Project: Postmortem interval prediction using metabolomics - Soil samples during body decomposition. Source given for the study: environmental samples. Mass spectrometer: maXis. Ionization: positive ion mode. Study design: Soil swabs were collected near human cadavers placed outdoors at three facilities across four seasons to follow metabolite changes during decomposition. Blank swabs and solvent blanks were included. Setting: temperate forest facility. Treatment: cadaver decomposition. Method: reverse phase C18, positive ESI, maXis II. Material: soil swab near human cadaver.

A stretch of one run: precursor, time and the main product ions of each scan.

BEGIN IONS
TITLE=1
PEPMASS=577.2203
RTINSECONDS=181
245.2522 15
261.0961 28
263.1184 21
265.0917 23
265.1247 34
267.1568 37
309.1533 20
321.1248 21
337.0545 30
337.1061 151
338.1094 21
339.1275 22
365.1295 89
366.1328 28
367.2249 16
447.1294 15
575.1918 25
577.2237 999
END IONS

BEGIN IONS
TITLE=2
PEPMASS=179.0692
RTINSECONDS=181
105.0357 69
119.0512 62
121.1022 62
145.0120 46
147.0456 60
161.0495 110
163.1195 38
179.0677 999
END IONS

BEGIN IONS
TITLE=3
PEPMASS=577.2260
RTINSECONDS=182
125.0637 51
165.0567 57
251.1263 61
261.1130 101
263.1212 64
264.1302 58
265.1402 137
267.1567 185
323.1182 50
337.1018 696
338.0817 76
338.0976 77
353.1953 51
365.1315 365
366.1397 139
575.1489 76
575.2075 54
577.2181 999
END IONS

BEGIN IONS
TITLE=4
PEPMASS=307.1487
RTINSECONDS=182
105.0728 30
111.0778 26
136.0737 36
137.0841 32
147.0707 46
199.0946 28
219.1567 35
249.0245 50
261.0686 31
273.1467 31
284.0168 31
287.1042 29
289.1473 27
291.1566 40
305.0954 88
305.1247 32
305.2488 58
307.1495 999
END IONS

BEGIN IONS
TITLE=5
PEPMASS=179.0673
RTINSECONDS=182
91.0489 218
101.0941 195
106.0533 55
138.1288 227
147.0465 192
160.0427 32
161.0432 281
179.0690 999
END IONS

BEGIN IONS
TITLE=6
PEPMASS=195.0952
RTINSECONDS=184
113.0989 999
135.0488 718
171.0813 901
177.0871 760
END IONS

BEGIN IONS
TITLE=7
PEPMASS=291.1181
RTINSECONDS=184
88.0450 714
95.0196 615
177.0070 417
181.0454 549
182.9748 681
205.1223 637
209.0465 549
209.0812 670
215.1526 461
233.0071 560
233.1242 560
257.2021 549
267.0674 472
268.0495 538
273.1333 483
273.2291 461
274.2156 999
289.0981 714
END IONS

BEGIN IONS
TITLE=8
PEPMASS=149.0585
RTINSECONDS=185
105.0356 113
149.0571 999
END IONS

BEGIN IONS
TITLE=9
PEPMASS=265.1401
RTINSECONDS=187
94.0806 29
132.8483 19
159.1147 19
161.0950 20
173.0612 19
192.9655 20
197.0578 41
209.1021 24
209.1255 26
223.1853 21
228.1469 20
229.1308 28
231.1288 36
246.0792 21
247.1273 27
249.1426 68
263.0872 25
265.1392 999
END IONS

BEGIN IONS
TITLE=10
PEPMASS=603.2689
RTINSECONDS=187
163.0769 107
189.1272 93
229.0572 80
246.0652 116
261.1174 82
262.9667 71
263.0867 118
265.1315 114
281.1118 82
289.1133 106
291.1197 105
307.1571 125
337.1047 202
365.1249 311
366.1490 121
415.1609 999
416.1695 113
569.2073 70
END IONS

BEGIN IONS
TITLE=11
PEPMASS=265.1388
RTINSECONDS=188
83.0489 13
122.9847 12
156.0665 12
163.0618 11
185.1208 22
205.0851 13
206.0989 12
207.1406 11
209.1208 50
217.0838 21
223.0960 14
235.1053 15
236.8072 12
248.1150 12
249.0905 18
249.1168 21
249.1482 12
265.1397 999
END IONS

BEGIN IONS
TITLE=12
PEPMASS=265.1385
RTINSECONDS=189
97.0631 37
135.0348 53
135.0867 33
160.9836 35
167.0514 40
179.1448 54
187.0772 33
189.0926 64
191.0703 59
205.0688 37
205.0854 38
207.1427 35
209.0627 33
209.1101 42
219.0270 35
249.1092 275
249.1470 108
265.1412 999
END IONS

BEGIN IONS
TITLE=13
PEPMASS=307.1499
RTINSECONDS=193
105.0228 592
107.0713 567
132.0826 617
168.0764 642
185.1238 949
189.0523 814
196.0878 728
209.1530 543
222.0935 678
223.0379 949
249.1186 765
262.0874 999
268.1227 567
285.1161 802
289.1059 716
302.9074 716
305.1093 703
305.1482 703
END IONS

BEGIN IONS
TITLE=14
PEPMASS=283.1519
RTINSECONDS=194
101.0973 67
105.0272 155
114.0665 92
124.0451 64
125.0964 110
135.1245 85
136.1267 64
167.1052 101
177.1514 69
179.0876 66
194.0984 66
225.1508 69
231.1411 101
245.1227 67
262.0844 79
265.2378 91
267.1185 77
283.1511 999
END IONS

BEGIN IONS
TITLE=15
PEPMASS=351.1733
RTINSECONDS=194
165.0448 331
173.0664 292
218.0753 253
223.1324 225
233.1086 230
261.0357 275
261.1402 286
276.1304 208
289.0685 331
290.0642 286
291.0934 303
311.0222 208
333.1303 483
333.1817 342
333.2623 382
334.2180 236
335.1843 230
349.1613 999
END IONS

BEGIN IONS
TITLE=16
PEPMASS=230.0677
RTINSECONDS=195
105.0312 999
106.0376 150
149.0616 298
150.0142 66
150.0617 238
160.9898 133
163.0343 52
179.0004 204
181.0330 85
197.0084 347
207.0436 58
211.0974 59
212.0988 322
213.1008 58
215.0198 498
216.0280 107
225.0596 66
230.0687 553
END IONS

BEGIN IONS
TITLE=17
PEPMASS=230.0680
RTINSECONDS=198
105.0330 814
106.0409 289
109.1043 245
149.0518 375
150.0623 469
152.0558 245
160.9936 525
163.0253 409
181.0305 284
184.1178 336
196.9774 276
197.0159 491
207.0684 327
211.1015 396
212.0879 883
213.0926 388
215.0202 999
230.0672 344
END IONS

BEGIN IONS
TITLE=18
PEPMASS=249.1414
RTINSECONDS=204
157.1009 36
167.1037 49
220.0917 76
223.0776 48
224.9841 48
229.1398 23
232.7652 11
249.1450 999
END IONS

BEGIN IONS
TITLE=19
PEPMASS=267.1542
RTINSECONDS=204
109.0326 115
109.1016 63
119.0784 87
153.0937 117
175.0922 110
180.0035 81
182.1882 61
195.1305 88
203.1349 76
233.1090 81
240.0379 66
245.0524 76
249.1028 181
249.1412 115
251.1322 114
251.1621 127
261.0900 98
267.1532 999
END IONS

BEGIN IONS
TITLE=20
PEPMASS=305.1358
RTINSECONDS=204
91.0413 87
93.1095 46
105.0364 60
113.0966 57
145.0155 50
199.0174 58
227.1458 88
259.1687 64
265.0250 62
283.0526 52
285.0242 54
285.0707 63
287.1797 64
288.0706 60
288.1719 89
289.2017 48
303.1103 62
305.1357 999
END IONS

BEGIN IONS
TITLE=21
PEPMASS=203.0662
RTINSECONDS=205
89.0618 845
95.0862 960
97.1043 960
105.0309 634
114.0991 787
161.0294 653
179.0027 845
187.1052 999
END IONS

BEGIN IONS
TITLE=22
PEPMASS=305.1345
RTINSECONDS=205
101.0629 86
105.0343 170
123.0311 68
185.0990 60
203.0640 56
207.0665 142
259.1679 86
261.0304 86
261.1719 95
263.1261 72
269.2053 70
280.0266 112
283.0317 142
289.0634 114
289.1616 68
303.1100 103
303.1274 133
305.1333 999
END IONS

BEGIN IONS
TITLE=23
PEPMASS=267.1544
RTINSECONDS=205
97.1050 66
105.0336 121
127.1507 97
149.0511 75
159.0544 91
161.0596 91
174.0658 82
189.0588 85
191.1060 77
192.0729 74
197.0613 80
205.1177 88
207.1324 74
221.0806 107
249.0824 90
255.1172 119
265.2525 88
267.1552 999
END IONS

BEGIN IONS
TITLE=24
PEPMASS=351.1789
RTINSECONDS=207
105.0280 96
149.0622 124
171.1091 118
216.1451 104
235.0883 108
244.1655 102
277.0849 106
294.1370 102
299.0136 108
314.2151 102
331.2044 116
333.1628 114
335.1627 140
349.1273 194
349.1607 132
349.1945 238
349.2629 124
351.1821 999
END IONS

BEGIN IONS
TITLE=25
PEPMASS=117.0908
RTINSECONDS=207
89.0588 216
117.0909 999
END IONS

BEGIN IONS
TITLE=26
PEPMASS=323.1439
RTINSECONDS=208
95.0841 84
122.0786 68
139.0736 82
141.0896 90
181.0779 65
181.1206 86
183.1089 68
197.0622 58
197.1247 48
243.1604 53
244.0222 52
261.1527 49
263.1175 82
283.2596 71
307.1137 46
307.1933 55
321.1548 126
323.1469 999
END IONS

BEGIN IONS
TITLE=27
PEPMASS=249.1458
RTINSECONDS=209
95.0503 602
105.0339 717
113.0621 704
173.0798 205
192.9998 179
193.0539 256
208.0922 359
208.8270 666
215.0269 359
215.1451 384
225.0634 999
233.1530 487
245.0969 858
245.9807 897
END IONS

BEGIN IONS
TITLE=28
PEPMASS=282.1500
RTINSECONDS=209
107.0471 999
119.0525 384
123.0803 372
125.1237 402
133.0670 727
165.0899 449
167.0311 414
167.1458 367
177.1556 355
183.1037 355
189.1595 449
207.0653 384
232.0678 361
265.0558 402
265.1494 957
265.2534 402
266.1429 467
267.0395 461
END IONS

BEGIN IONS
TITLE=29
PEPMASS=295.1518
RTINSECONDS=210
107.0905 122
109.0628 179
115.0699 138
123.0419 150
127.0750 118
149.0413 129
207.0353 116
213.1639 118
231.1214 116
259.0797 193
259.1180 163
259.1481 113
267.0585 111
271.0167 113
275.1441 136
278.2091 131
293.1460 118
295.1505 999
END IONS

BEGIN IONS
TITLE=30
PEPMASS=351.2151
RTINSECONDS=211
157.1190 61
179.0527 75
189.1207 59
193.0852 62
198.0989 66
201.0192 115
207.1235 63
218.8765 65
219.1413 61
221.0637 74
245.0778 73
274.1444 59
333.1375 63
333.1904 61
349.1666 185
349.1882 158
349.2138 153
351.2133 999
END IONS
